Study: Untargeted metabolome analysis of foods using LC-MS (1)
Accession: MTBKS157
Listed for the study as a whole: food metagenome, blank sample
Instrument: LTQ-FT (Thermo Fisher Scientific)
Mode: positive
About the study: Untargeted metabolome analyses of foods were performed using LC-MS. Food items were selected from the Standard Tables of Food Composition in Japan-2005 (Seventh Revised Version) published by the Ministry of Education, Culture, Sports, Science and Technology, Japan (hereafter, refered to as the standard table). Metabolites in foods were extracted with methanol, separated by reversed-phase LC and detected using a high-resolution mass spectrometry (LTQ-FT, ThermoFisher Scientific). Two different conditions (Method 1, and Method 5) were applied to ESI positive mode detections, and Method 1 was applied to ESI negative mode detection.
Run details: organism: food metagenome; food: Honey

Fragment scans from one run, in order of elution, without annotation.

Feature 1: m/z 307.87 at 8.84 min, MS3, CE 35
217.6131 19
218.2755 9
226.6261 9
235.4502 6
238.7012 6
260.1362 5
275.3127 10
280.7115 4
289.7037 9
298.6600 64
299.3115 100

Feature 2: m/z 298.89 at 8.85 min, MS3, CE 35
145.0595 11
164.0026 12
176.2227 5
206.0345 5
214.2312 9
217.6549 21
242.2795 9
251.0414 7
265.7354 9
271.6460 19
280.9163 34
289.9736 100

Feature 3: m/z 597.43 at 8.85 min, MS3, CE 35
216.2787 49
235.4292 29
257.3888 55
342.4694 31
492.5379 23
507.4718 41
510.6428 72
527.2402 39
579.2181 100

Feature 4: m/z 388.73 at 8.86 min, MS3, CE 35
215.2845 4
217.5834 5
274.6465 19
289.6483 6
298.7213 39
299.4910 8
307.8785 10
355.8219 10
370.7993 11
379.7004 100
380.7390 25

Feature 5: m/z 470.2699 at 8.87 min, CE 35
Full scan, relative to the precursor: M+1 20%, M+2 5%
216.2081 8
232.1834 40
234.0693 11
291.2021 11
308.3021 13
314.3152 7
332.2917 30
344.3275 12
350.2339 18
398.3781 6
416.3567 20
434.3814 100
452.3332 80

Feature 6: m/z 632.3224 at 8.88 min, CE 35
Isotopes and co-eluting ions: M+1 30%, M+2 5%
232.0379 13
332.3146 7
394.2641 17
396.3725 8
434.4149 13
470.3690 21
494.4244 13
506.2820 7
512.3339 8
578.4253 24
596.4089 100
608.2112 8
611.7613 7
614.4012 91

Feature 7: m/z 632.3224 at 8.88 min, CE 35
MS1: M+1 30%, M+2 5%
435.4388 32
459.5048 13
471.4982 18
495.1694 22
496.1461 20
512.3621 13
543.6840 24
579.3578 39
589.5210 30
596.4161 14
597.5701 98
609.2490 14
614.5298 18
615.4725 100

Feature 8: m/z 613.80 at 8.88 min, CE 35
308.1641 5
541.3826 25
551.4432 16
560.3183 5
564.9970 30
567.7944 42
578.0696 41
585.3039 20
589.1152 13
589.9169 45
595.3240 78
596.3171 100
597.1602 74
601.6677 33

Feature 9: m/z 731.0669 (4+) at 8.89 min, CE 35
690.9003 14
710.4381 80
713.4796 15
718.0671 100
1855.3961 12
1889.3632 21
1919.6316 62
1945.1365 12
1956.5939 21
1967.0358 20
1968.2400 15
1973.7618 10
1988.8279 10
1993.2375 93

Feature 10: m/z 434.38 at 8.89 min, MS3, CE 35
209.0042 8
232.1482 52
234.4548 9
243.2200 25
255.0616 18
318.1691 18
329.2215 28
344.1950 16
346.0916 18
347.1731 28
380.4601 19
398.3739 41
416.2838 100
416.8885 15

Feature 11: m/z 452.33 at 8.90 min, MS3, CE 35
214.1330 17
216.0737 6
232.2077 27
234.1968 10
272.9628 8
314.3992 5
332.3766 9
344.1476 8
353.1912 6
361.8997 5
383.3320 5
398.3161 5
416.2672 41
434.2635 100

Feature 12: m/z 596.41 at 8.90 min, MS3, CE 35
259.1902 9
262.0886 26
324.3387 8
329.2280 23
363.3102 19
394.5229 21
396.3088 8
434.6577 16
451.4799 12
452.2438 13
476.1726 10
509.3016 13
560.4283 37
578.5544 100

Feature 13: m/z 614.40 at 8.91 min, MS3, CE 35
381.2543 10
432.0037 20
441.3148 15
455.4373 8
504.4313 23
515.3712 31
578.3187 12
578.9312 19
594.0497 85
596.4607 100
602.0109 34

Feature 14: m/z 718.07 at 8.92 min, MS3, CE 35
317.2798 57
501.3577 18
548.6578 31
550.2634 21
566.9427 100
614.9278 45
654.7151 22
679.3311 25
701.1686 28
704.7817 61
705.3993 50
706.2434 81
709.2360 77
713.4599 52

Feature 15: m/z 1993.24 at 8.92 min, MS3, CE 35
1891.6201 100
1906.7439 16
1909.2441 26
1936.8337 15
1955.9473 20
1961.5171 7
1962.8938 25
1975.7078 34
1977.1206 11
1979.9529 37
1981.4126 51
1984.7053 16
1985.3826 18
1989.2168 59

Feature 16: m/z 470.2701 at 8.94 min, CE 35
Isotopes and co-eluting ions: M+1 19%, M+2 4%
216.2283 7
232.1034 46
234.0623 10
291.2187 13
308.3117 12
314.2135 4
332.3209 34
344.2981 11
347.3110 5
350.3444 14
398.3857 8
416.3420 18
434.2954 100
452.2759 100

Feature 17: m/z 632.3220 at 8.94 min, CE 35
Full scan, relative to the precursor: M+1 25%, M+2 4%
232.2957 15
243.1783 13
314.2502 7
394.1146 6
417.4739 6
453.2844 11
470.2723 10
494.4418 11
506.5117 8
578.3806 6
596.4483 100
614.5252 53
618.7985 17
619.7853 23

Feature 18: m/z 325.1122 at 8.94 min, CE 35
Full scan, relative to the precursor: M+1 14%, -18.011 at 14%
162.8197 6
259.0282 5
268.1500 100
269.2377 58
271.0642 11
287.0785 6
289.0802 30
307.1015 7

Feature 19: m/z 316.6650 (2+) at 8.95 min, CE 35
298.7075 24
304.4850 4
307.7134 100

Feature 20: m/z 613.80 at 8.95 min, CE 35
476.1625 27
541.4772 17
551.7226 22
556.9384 26
568.7921 22
577.9324 29
585.2180 23
587.4226 21
592.4505 23
595.2745 95
596.1271 100
600.7680 73
602.2537 47
602.8584 59

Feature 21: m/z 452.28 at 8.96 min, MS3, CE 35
214.1007 10
216.0692 14
232.0548 19
272.2229 5
273.3261 5
314.4286 6
332.2921 8
362.4605 5
398.6548 6
416.3046 44
434.3579 100
435.3803 12

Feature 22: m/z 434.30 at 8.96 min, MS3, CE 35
198.2038 13
201.0756 20
229.1400 14
232.1753 100
272.4553 18
291.3148 9
296.2723 16
318.1521 15
329.2724 19
344.3593 14
346.3922 10
347.2424 49
398.3488 62
416.2654 90

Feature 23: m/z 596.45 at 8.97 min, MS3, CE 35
216.2064 18
232.1158 9
257.2838 74
363.2830 29
394.3754 100
434.4720 26
436.3177 12
454.6717 11
472.0241 11
490.3272 24
491.5002 50
509.5369 39
560.4891 94
578.2870 95

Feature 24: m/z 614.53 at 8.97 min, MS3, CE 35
209.2327 13
322.1701 28
378.5212 19
394.2776 17
396.6529 23
416.0173 9
452.4547 33
462.4359 13
493.9147 14
536.4916 17
556.9221 67
560.2575 31
578.4476 8
596.5533 100

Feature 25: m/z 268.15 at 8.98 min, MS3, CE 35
212.1242 100
212.9774 5
252.2107 7

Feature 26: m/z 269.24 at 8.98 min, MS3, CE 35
212.2945 48
213.1596 100
253.1906 5

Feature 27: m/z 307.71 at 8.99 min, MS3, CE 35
217.7264 5
226.5673 6
280.5260 4
289.6883 29
298.7581 100

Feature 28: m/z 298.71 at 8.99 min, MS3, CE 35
184.6960 8
208.6736 5
214.0042 5
217.6339 19
238.7259 6
259.5577 32
265.6565 10
268.2773 10
280.6566 28
289.6246 100
290.2770 7

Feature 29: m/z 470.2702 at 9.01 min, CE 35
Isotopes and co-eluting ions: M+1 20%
216.1691 8
232.1249 44
234.1042 15
291.2587 11
308.2751 11
314.3904 6
332.2333 24
344.3523 9
350.2836 15
398.3391 6
416.3337 19
434.3802 93
452.2995 100
457.8940 6

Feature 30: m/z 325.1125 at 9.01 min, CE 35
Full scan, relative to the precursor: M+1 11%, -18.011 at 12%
162.8709 6
268.1378 100
269.2403 55
271.0104 10
286.9093 5
288.9979 27
307.0019 5

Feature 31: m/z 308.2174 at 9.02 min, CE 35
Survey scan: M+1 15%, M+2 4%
129.0831 6
146.0926 5
170.1461 6
185.1478 11
188.1474 9
203.1241 14
216.1646 7
234.1293 12
239.1404 14
254.2428 9
272.1710 79
290.1639 100
291.2638 11
298.8367 16

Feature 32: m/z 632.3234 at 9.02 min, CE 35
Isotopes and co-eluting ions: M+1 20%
232.0832 19
394.3246 11
470.3558 13
494.3090 20
512.4111 9
560.3773 9
571.8217 8
578.4278 24
592.6508 11
596.4334 79
607.8347 8
611.1376 20
614.2574 100
618.8849 8

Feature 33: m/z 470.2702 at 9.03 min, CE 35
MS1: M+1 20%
232.0975 25
233.2293 23
291.2790 10
332.2001 14
333.2321 25
348.2285 10
417.3885 13
435.3672 100
442.9974 13
452.7243 29
453.3855 95
458.7866 33
459.4250 12
462.1805 11

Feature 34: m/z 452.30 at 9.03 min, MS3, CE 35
185.1765 6
214.2544 9
216.1382 9
232.1093 13
247.2275 4
322.7302 7
332.2933 5
344.2936 6
362.3645 12
380.4228 9
398.3251 8
416.2426 61
434.3432 100
439.8977 13

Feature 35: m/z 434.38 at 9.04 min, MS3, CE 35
201.0822 18
232.1775 100
234.2179 12
261.9435 11
289.1749 17
314.4172 10
318.4668 25
329.2540 15
344.1915 32
347.3545 42
363.5066 11
365.2253 15
398.3300 58
416.4201 91

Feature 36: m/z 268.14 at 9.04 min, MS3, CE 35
144.0728 4
212.1903 100
213.1482 6
252.1767 10

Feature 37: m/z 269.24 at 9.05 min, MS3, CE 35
150.0405 6
184.9169 7
212.0417 7
212.9699 100

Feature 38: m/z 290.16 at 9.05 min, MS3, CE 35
170.4331 5
191.0367 11
203.0962 11
216.0953 6
219.0707 6
221.1463 21
236.1776 5
254.2492 12
261.2375 36
272.2109 100
273.2091 59

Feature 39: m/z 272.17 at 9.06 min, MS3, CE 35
182.0965 5
185.1653 100
203.0642 21
242.1409 5
243.2747 4
254.2139 31
255.3088 16

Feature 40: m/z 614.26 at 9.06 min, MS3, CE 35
232.1245 54
273.3257 23
305.1118 31
394.1659 29
409.3647 60
427.3827 40
514.4998 33
578.4866 60
596.3297 100
597.4874 28
601.8216 27
602.4925 36
604.8314 36
605.6050 87

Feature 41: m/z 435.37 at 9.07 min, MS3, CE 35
198.0459 32
200.2284 12
201.9883 19
232.1580 74
233.3771 49
254.1803 20
301.1932 18
308.3132 26
330.2009 31
347.4373 21
348.3891 28
368.0498 11
399.3390 21
417.3635 100

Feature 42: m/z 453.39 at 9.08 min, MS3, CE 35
203.1634 7
216.0456 11
232.7124 18
291.1803 15
315.2811 10
366.3159 11
379.2956 15
417.1440 36
417.7578 6
435.3807 100
436.4649 8
441.3700 13
442.4842 9
446.9905 8

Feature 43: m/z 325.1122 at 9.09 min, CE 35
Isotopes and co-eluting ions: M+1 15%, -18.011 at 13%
162.8882 8
268.1548 95
269.1708 100
270.9918 11
286.8672 4
288.8390 54

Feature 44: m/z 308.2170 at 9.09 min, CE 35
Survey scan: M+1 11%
129.1077 9
170.2013 7
185.1631 10
188.1259 8
203.1826 19
216.1709 9
221.1909 10
234.1624 23
239.2224 15
254.2693 9
272.2033 85
290.2196 100
291.3240 12
298.8641 15

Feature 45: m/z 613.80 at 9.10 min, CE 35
487.2316 21
505.0436 22
531.7883 22
560.3919 8
572.7979 11
580.8250 10
587.3555 32
589.6409 20
595.4766 100
596.6210 67
599.4936 49
601.2328 69
602.2537 86
605.2834 14

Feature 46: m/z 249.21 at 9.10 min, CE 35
100.9283 6
114.9445 34
116.8368 9
132.9685 4
158.9527 5
172.9756 100
189.0098 20
191.0459 5
203.2333 7
219.1864 13
231.0367 45
233.2703 25
237.2751 24
243.2381 20

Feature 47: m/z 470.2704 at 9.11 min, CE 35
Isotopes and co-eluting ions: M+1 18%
232.1602 17
233.1731 12
333.3997 9
351.2814 11
411.4395 10
417.1816 18
434.2497 16
435.3781 69
452.4346 26
453.4051 100
458.9167 16
459.7486 29
462.2874 15
462.9014 23

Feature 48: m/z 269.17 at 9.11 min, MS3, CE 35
212.0437 32
213.1199 100
253.0433 8

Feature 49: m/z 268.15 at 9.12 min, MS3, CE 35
212.0552 100

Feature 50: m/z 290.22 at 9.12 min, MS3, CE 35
129.1249 6
131.3619 12
191.0537 7
200.1650 5
203.0207 22
206.1310 5
216.2962 9
219.2672 8
221.1215 24
233.4984 9
261.2542 42
272.2669 100
273.1781 42
280.6298 7

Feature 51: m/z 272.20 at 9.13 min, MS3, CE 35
97.8491 14
150.2406 8
155.0981 5
182.3360 12
184.0208 6
185.1616 100
194.2085 16
201.1610 8
203.1850 74
224.2332 12
236.5873 12
254.2503 39
255.2422 23

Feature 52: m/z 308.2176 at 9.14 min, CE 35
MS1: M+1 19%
129.0192 9
146.1487 5
170.0510 11
185.1179 7
188.1002 15
203.2231 18
216.0576 10
221.0317 11
234.1897 17
239.1918 12
254.2108 9
272.1701 69
290.2445 100
298.9040 20

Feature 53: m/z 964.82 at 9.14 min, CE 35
377.6807 7
687.1931 8
806.3258 4
851.2188 18
911.6052 15
946.9509 100

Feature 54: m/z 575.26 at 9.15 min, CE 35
216.0479 13
234.2057 9
378.2965 19
396.2549 26
521.5079 15
522.6519 9
539.2996 91
540.0682 13
540.8920 10
556.6288 30
557.4376 100
558.4553 12
563.0905 13
566.8164 15

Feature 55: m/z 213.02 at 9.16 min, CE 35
127.1465 8
153.0085 5
166.8870 100
194.9267 26

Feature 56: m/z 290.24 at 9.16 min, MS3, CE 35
185.2036 8
203.1182 10
216.0958 10
219.4138 7
221.1740 17
242.4202 6
254.1393 5
261.2681 33
272.1787 100
273.2048 28
281.2539 14

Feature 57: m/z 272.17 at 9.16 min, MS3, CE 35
112.9469 4
123.9814 4
168.8205 23
182.1439 5
184.1908 11
185.1461 100
201.1088 11
202.9723 53
225.0652 4
236.1545 14
254.1848 23
255.2647 27

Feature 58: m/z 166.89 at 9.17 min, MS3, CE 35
125.8914 100

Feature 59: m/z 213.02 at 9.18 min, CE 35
83.0186 9
109.0481 9
112.0261 5
115.0539 12
149.0125 10
153.0588 6
165.1886 13
177.1044 18
179.9485 12
182.9544 14
184.9051 7
189.8454 5
194.9653 100
206.9814 11

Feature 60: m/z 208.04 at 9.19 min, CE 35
107.9888 4
133.0424 15
151.1073 25
152.0534 13
166.8764 100
184.8432 25
186.8714 23
187.7875 16
190.0542 28
195.8165 14
202.1987 13
205.9775 5
